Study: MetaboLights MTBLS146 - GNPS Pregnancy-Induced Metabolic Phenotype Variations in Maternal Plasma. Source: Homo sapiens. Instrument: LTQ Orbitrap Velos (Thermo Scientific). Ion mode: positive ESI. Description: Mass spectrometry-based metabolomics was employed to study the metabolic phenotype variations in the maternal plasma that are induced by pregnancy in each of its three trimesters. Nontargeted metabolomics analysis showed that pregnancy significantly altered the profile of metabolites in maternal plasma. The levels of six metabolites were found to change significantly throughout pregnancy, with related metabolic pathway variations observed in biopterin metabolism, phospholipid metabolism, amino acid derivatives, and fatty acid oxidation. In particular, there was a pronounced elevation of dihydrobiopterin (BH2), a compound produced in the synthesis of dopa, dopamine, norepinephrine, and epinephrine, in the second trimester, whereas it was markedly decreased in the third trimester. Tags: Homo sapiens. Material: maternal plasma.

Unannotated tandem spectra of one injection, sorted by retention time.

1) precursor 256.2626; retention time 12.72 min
big peaks (over 50%): [88.1146, 102.1349]
mid-size peaks (15 to 50%): [116.1449, 130.1375, 172.1423, 200.1971]
small peaks (up to 15%): [83.1175, 85.1131, 93.1262, 100.1182, 111.1525, 121.1636, 125.1616, 144.1728, 149.1842, 158.1985, 186.2037, 213.0514, 226.1987, 238.2965, 241.2237]

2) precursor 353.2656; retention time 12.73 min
big peaks (over 50%): [335.2765]
mid-size peaks (15 to 50%): [293.1523, 307.3776, 308.2603, 309.3646, 310.2620, 319.3592, 323.0249, 336.3108, 341.2231]
small peaks (up to 15%): [109.0692, 181.1985, 226.2575, 233.7580, 289.2869, 291.0944, 297.3715, 299.0638, 301.7381, 325.1087, 349.3118, 353.2625]

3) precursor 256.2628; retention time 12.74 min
big peaks (over 50%): [88.0966, 102.1100]
mid-size peaks (15 to 50%): [116.1065, 130.1380, 172.1655, 186.1704]
small peaks (up to 15%): [81.0680, 83.0919, 85.0960, 93.0791, 95.1187, 97.1127, 100.1149, 144.1369, 149.1314, 158.1326, 200.1678, 214.2133, 225.1732, 226.1221, 238.2697, 241.0504]

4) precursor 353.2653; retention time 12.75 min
big peaks (over 50%): [310.8422, 323.1146, 325.2349, 335.3938]
mid-size peaks (15 to 50%): [173.2030, 197.1826, 199.1843, 217.0910, 241.1624, 267.2443, 279.1810, 281.3282, 293.0499, 295.2525, 296.3142, 297.1523, 306.3633, 307.2331, 324.3065, 336.3586, 338.3859, 344.0058]

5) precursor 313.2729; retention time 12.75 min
big peaks (over 50%): [109.1437, 123.1302, 239.2763]
mid-size peaks (15 to 50%): [97.1194, 111.1413, 125.1461, 137.1514, 165.1863, 221.2703, 281.2964]
small peaks (up to 15%): [103.1258, 107.1186, 131.1476, 139.1359, 159.1641, 179.1951, 187.1823, 201.2240, 219.2384, 263.3218, 285.0729, 295.3618]

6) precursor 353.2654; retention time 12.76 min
big peaks (over 50%): [293.2079, 297.3218, 308.2906, 321.2088, 323.1308, 325.1829, 335.3017]
mid-size peaks (15 to 50%): [225.0829, 227.1002, 239.2054, 240.1891, 241.2948, 279.2977, 280.2708, 294.1243, 307.2646, 309.1679, 310.2533, 311.2505, 318.3730, 322.2723, 349.2972]

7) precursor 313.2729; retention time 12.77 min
big peaks (over 50%): [257.3223]
mid-size peaks (15 to 50%): [95.1267, 123.1528, 239.2840, 281.2981]
small peaks (up to 15%): [103.1328, 117.1221, 121.1111, 137.1519, 139.1753, 145.1512, 187.1775, 201.1675, 221.2655]

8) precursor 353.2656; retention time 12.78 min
big peaks (over 50%): [293.0540, 309.3322, 320.3746, 323.1042, 325.1016, 335.3660, 336.4091]
mid-size peaks (15 to 50%): [240.2255, 281.2689, 294.0432, 296.3108, 308.2741, 310.3507, 311.2478, 326.1689, 331.8630]
small peaks (up to 15%): [223.2350, 227.0771, 263.1011, 316.2127, 338.2577, 341.1369]

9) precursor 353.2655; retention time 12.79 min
big peaks (over 50%): [309.2137, 323.1903, 325.1091, 335.3986]
mid-size peaks (15 to 50%): [281.2560, 282.2885, 292.9258, 295.3325, 297.2310, 306.3364, 307.3119, 308.3041, 320.7631]
small peaks (up to 15%): [153.1660, 155.1291, 175.0984, 240.2837, 267.2694, 310.3239, 312.7288, 324.0582, 349.2950]

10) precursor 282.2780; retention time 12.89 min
big peaks (over 50%): [247.3124]
small peaks (up to 15%): [114.1413, 121.1208, 123.1519, 128.1475, 135.1761, 137.1764, 139.1518, 142.1594, 149.1146, 151.1765, 156.1838, 163.1558, 165.2113, 167.1770, 170.1546, 177.2273, 184.1736, 191.2046, 198.1785, 212.2170, 226.2599]

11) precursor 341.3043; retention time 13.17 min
big peaks (over 50%): [285.3267]
mid-size peaks (15 to 50%): [109.1181, 111.1354, 123.1171, 267.3141]
small peaks (up to 15%): [103.0815, 125.0975, 137.1189, 139.0934, 151.1342, 165.1823, 173.0819, 187.1435, 193.2348, 201.2515, 215.1592, 229.1624, 249.3002, 277.2592, 295.2155, 309.2403, 323.3281]

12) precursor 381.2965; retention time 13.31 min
big peaks (over 50%): [349.3304, 363.4065]
mid-size peaks (15 to 50%): [189.2041, 210.0521, 268.8137, 321.2684, 325.1587, 335.3218, 336.3306, 351.2011]
small peaks (up to 15%): [177.0844, 235.2104, 251.1469, 279.1639, 282.0105, 291.1890, 309.8976, 322.2963, 348.3740, 352.3235, 353.3536, 364.4100]

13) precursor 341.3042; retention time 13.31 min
big peaks (over 50%): [285.3354]
mid-size peaks (15 to 50%): [109.0982, 111.1418, 123.1096, 267.3154]
small peaks (up to 15%): [103.1372, 117.0986, 125.0718, 135.1138, 137.1064, 151.1129, 153.1618, 165.1290, 179.2066, 187.0712, 201.1413, 215.2119, 229.2082, 249.2937, 295.2123, 309.3028, 323.2470]

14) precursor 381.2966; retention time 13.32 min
big peaks (over 50%): [283.2570, 335.3314, 363.3885]
mid-size peaks (15 to 50%): [235.1566, 269.0057, 279.3221, 291.3458, 321.1172, 321.8727, 325.2593, 371.9625]
small peaks (up to 15%): [121.1314, 149.1618, 189.2393, 210.1805, 247.1650, 293.2814, 307.1712, 311.0960, 338.3492, 351.3324, 352.4315]

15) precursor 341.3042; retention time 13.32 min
big peaks (over 50%): [285.3475]
mid-size peaks (15 to 50%): [109.1429, 111.1430, 123.1323, 267.3171]
small peaks (up to 15%): [103.1322, 117.1416, 125.1387, 135.1633, 137.1459, 139.1647, 149.1546, 173.2092, 187.2353, 193.2233, 201.1662, 215.2532, 249.2923, 265.3174, 295.1945, 309.3403, 323.3046]

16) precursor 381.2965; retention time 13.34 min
big peaks (over 50%): [283.3188, 349.3286, 363.2768]
mid-size peaks (15 to 50%): [175.2188, 187.1870, 269.1578, 291.2321, 321.2173, 325.3024, 335.3612, 336.3022, 372.2628]
small peaks (up to 15%): [173.1843, 210.0046, 225.2690, 253.3129, 259.3118, 282.1833, 285.2496, 293.1641, 303.2639, 320.3011]

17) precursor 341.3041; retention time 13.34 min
big peaks (over 50%): [285.3390]
mid-size peaks (15 to 50%): [123.1555]
small peaks (up to 15%): [117.1211, 125.1671, 135.1306, 137.1596, 139.1473, 151.1505, 153.1780, 165.2076, 167.1813, 173.1634, 179.1586, 187.2013, 193.1976, 201.1950, 215.2177, 229.2909, 295.2947, 309.3423]

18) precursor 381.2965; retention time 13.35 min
big peaks (over 50%): [283.1425, 363.2815]
mid-size peaks (15 to 50%): [210.1565, 265.0757, 296.6739, 321.3731, 335.3660, 336.4122, 338.3047, 349.3625, 350.3948, 351.4288, 353.1213]
small peaks (up to 15%): [179.1369, 235.0231, 269.0879, 277.3331, 319.8207, 322.1180, 337.3145, 339.7434, 348.3595]

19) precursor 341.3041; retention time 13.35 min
big peaks (over 50%): [285.3440]
mid-size peaks (15 to 50%): [109.1390, 111.1263, 123.1408]
small peaks (up to 15%): [103.0915, 125.1184, 135.1521, 137.1234, 151.1561, 159.1397, 165.1682, 167.1338, 173.1555, 179.1804, 187.1688, 193.1979, 201.1504, 215.2008, 229.2832, 249.3002, 265.2670, 309.3283]

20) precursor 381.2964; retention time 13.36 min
big peaks (over 50%): [349.2961, 363.3654]
mid-size peaks (15 to 50%): [189.2088, 210.0869, 269.1668, 271.7848, 291.3364, 309.2720, 325.2018, 335.1343, 336.2920, 337.3808, 362.4012]
small peaks (up to 15%): [209.1756, 235.2840, 241.3044, 247.7623, 253.2488, 279.1918, 295.2856, 348.3340, 364.3778]

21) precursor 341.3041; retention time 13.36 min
big peaks (over 50%): [179.2147, 187.2159, 193.2345, 201.2058, 215.2294, 229.2644, 309.2900]
mid-size peaks (15 to 50%): [149.1924, 191.1738, 243.2874, 267.9841, 323.3258]
small peaks (up to 15%): [157.1620, 199.2306, 281.2946, 336.3111]

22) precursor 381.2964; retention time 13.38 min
big peaks (over 50%): [335.3699, 363.3264]
mid-size peaks (15 to 50%): [188.9337, 266.8829, 319.1751, 325.2315, 336.4113, 349.1898, 364.3337]
small peaks (up to 15%): [151.1137, 210.0766, 211.1453, 233.1642, 235.0821, 272.2089, 277.2041, 279.3490, 280.2678, 291.1828, 305.1335, 317.3251, 362.3997]

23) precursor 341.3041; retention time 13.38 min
big peaks (over 50%): [285.3533]
mid-size peaks (15 to 50%): [109.1306, 123.1556, 267.3372]
small peaks (up to 15%): [103.1173, 117.1215, 125.1510, 135.1233, 137.1545, 149.1239, 151.1386, 153.1569, 165.1675, 173.1339, 179.1970, 187.1797, 193.1532, 201.2058, 215.2164, 229.2781, 249.3114, 265.2976]

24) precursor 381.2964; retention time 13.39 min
big peaks (over 50%): [336.4150, 348.9384, 363.3627]
mid-size peaks (15 to 50%): [210.2007, 247.8171, 269.2266, 291.2928, 297.1901, 321.3602, 325.1755, 331.3627, 337.2831, 351.0412]
small peaks (up to 15%): [135.0818, 147.1865, 179.1714, 181.0785, 182.9441, 250.2200, 311.3036, 318.3917, 362.3366]

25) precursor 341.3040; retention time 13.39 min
big peaks (over 50%): [123.1547, 137.1541]
mid-size peaks (15 to 50%): [125.1576, 151.1824, 165.1660, 187.1996, 201.1992]
small peaks (up to 15%): [135.1527, 139.1329, 149.1719, 153.1234, 159.1993, 163.1295, 167.1960, 173.2147, 177.1972, 179.2270, 193.2020, 215.2222, 229.2610, 247.3138, 309.1777]

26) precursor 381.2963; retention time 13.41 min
big peaks (over 50%): [283.2872, 349.1938]
mid-size peaks (15 to 50%): [155.1756, 189.9511, 210.0832, 265.1980, 279.2777, 299.3204, 311.2001, 323.3394, 325.2326, 335.3242, 345.3932, 379.1924]
small peaks (up to 15%): [187.1639, 189.1582, 255.2611, 269.2392, 271.2298, 293.3173, 308.2852, 324.2493]

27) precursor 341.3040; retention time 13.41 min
big peaks (over 50%): [109.1393, 123.1662, 137.1566, 267.3298]
mid-size peaks (15 to 50%): [151.1540, 201.2158, 215.2381]
small peaks (up to 15%): [103.1076, 117.1525, 121.1489, 139.1252, 149.1790, 159.1243, 163.1606, 165.1394, 173.2191, 179.2125, 187.2070, 191.1829, 193.1836, 229.2144, 323.3898]

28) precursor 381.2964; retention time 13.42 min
big peaks (over 50%): [283.2673, 321.2688, 336.4030, 348.9448, 363.2962]
mid-size peaks (15 to 50%): [146.9122, 163.0534, 195.1199, 210.1244, 211.2340, 269.0381, 289.3352, 325.3797, 335.6934, 361.8424]
small peaks (up to 15%): [167.1662, 264.2336, 305.3664, 327.7305, 348.2312, 352.1338, 375.6819]

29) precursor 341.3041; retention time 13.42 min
big peaks (over 50%): [285.3252]
mid-size peaks (15 to 50%): [109.1368, 111.1386, 123.1375, 267.2957]
small peaks (up to 15%): [103.0887, 125.1694, 135.1782, 137.1391, 139.1466, 151.1506, 153.1956, 165.1417, 173.1573, 179.1347, 187.1369, 193.2054, 201.1881, 215.2078, 229.2307, 249.2868, 265.3219]

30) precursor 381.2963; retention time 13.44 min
big peaks (over 50%): [321.3174, 335.3289, 349.3806, 363.3860]
mid-size peaks (15 to 50%): [173.1652, 279.2365, 325.0730, 326.3315, 338.3413, 345.4268, 361.2012, 362.7062, 366.2809]
small peaks (up to 15%): [177.1214, 210.1477, 270.2152, 293.1855, 327.2642, 337.4011, 350.3174, 352.4041, 364.3104]
